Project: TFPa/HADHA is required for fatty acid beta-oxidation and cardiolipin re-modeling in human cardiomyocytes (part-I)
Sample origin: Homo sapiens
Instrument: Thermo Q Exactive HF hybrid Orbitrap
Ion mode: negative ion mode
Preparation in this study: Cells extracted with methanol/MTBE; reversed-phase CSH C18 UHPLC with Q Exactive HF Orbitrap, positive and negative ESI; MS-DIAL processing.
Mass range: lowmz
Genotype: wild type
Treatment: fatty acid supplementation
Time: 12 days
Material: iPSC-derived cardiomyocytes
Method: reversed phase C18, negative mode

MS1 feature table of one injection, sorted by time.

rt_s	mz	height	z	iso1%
462	359.1537	1.2e5	-	-
463	694.6364	2.5e5	1	48
463	715.5894	1.3e5	1	30
463	116.9273	9.2e5	-	-
463	679.6369	7.7e5	1	44
463	665.6211	7.4e5	1	47
463	668.6213	1.6e5	1	27
463	810.6402	1.4e5	1	69
463	819.6413	1.3e5	-	-
464	212.1308	8.1e5	-	-
464	212.0967	1.2e5	-	-
464	212.0208	6.9e5	-	-
464	339.2329	1.2e5	-	-
465	159.9747	9.5e5	-	-
465	682.6110	2.2e5	-	-
465	655.5921	1.6e5	1	26
465	779.5981	1.3e5	1	59
465	379.2692	1.6e5	-	-
465	121.0283	1.3e5	-	-
465	405.3043	1.2e5	-	-
466	262.9763	1.6e5	-	-
466	726.6631	1.5e5	-	-
466	117.9275	1.4e5	-	-
466	220.9599	1.2e5	-	-
467	702.6186	2.2e5	-	-
467	508.3499	1.7e5	-	-
467	729.6375	1.5e5	-	-
467	129.9747	1.3e5	-	-
468	112.9844	7.0e5	-	-
468	122.0348	2.0e5	-	-
468	212.9283	1.4e5	-	-
468	116.9273	9.9e5	-	-
468	215.8967	1.5e5	-	-
469	101.9325	6.9e5	-	-
469	694.6368	2.3e5	1	54
469	670.5925	2.1e5	1	49
469	208.3498	1.2e5	-	-
469	697.6111	2.2e5	-	-
469	141.0522	1.7e5	-	-
469	215.8999	1.3e5	-	-
470	112.9844	6.6e5	-	-
470	369.2409	6.6e5	1	24
470	132.0192	4.4e5	-	-
470	395.2659	1.8e5	-	-
470	212.0523	1.2e5	-	-
471	243.9532	2.7e5	-	-
471	795.5978	1.2e5	1	68
471	108.0191	1.2e5	-	-
471	209.0041	1.7e5	-	-
472	212.1290	7.1e5	-	-
472	212.0156	6.5e5	-	-
472	101.9325	6.1e5	-	-
473	817.6530	1.3e5	1	32
474	211.2296	1.6e5	-	-
474	303.2330	1.3e5	-	-
474	212.9280	1.7e5	-	-
475	119.9458	5.0e5	-	-
475	270.9750	1.3e5	-	-
475	160.9730	2.7e5	-	-
475	239.0593	2.5e5	-	-
475	212.0967	1.5e5	-	-
475	146.0237	1.4e5	-	-
475	344.9792	1.2e5	-	-
475	134.0712	1.2e5	-	-
476	101.9325	6.6e5	-	-
476	165.0401	1.4e5	-	-
478	116.9273	9.5e5	-	-
478	394.2632	7.0e5	-	-
478	276.9917	2.1e5	-	-
478	481.3311	2.0e5	-	-
478	122.0347	1.6e5	-	-
478	174.9543	1.3e5	-	-
478	116.9333	1.3e5	-	-
479	683.5839	2.6e5	1	55
479	102.9308	2.1e5	-	-
479	212.0487	1.3e5	-	-
480	112.9844	7.0e5	-	-
480	121.9429	1.7e5	-	-
480	212.9261	1.9e5	-	-
480	223.0198	1.4e5	-	-
481	109.0395	3.7e5	-	-
481	368.2474	4.2e5	-	-
481	122.0348	1.9e5	-	-
481	194.9881	1.6e5	-	-
482	212.1296	8.1e5	1	9
482	245.0679	1.3e5	-	-
482	118.9684	1.3e5	-	-
482	220.0197	2.3e5	-	-
482	203.0228	1.2e5	-	-
483	212.1341	6.3e5	-	-
483	130.0399	3.8e5	-	-
483	127.0365	1.5e5	-	-
483	208.3539	1.3e5	-	-
484	156.9801	4.5e5	-	-
484	828.6507	1.7e5	1	59
484	737.6428	1.4e5	-	-
484	116.9273	8.4e5	-	-
485	710.6241	1.4e5	-	-
485	136.0506	1.2e5	-	-
485	134.8934	4.7e5	-	-
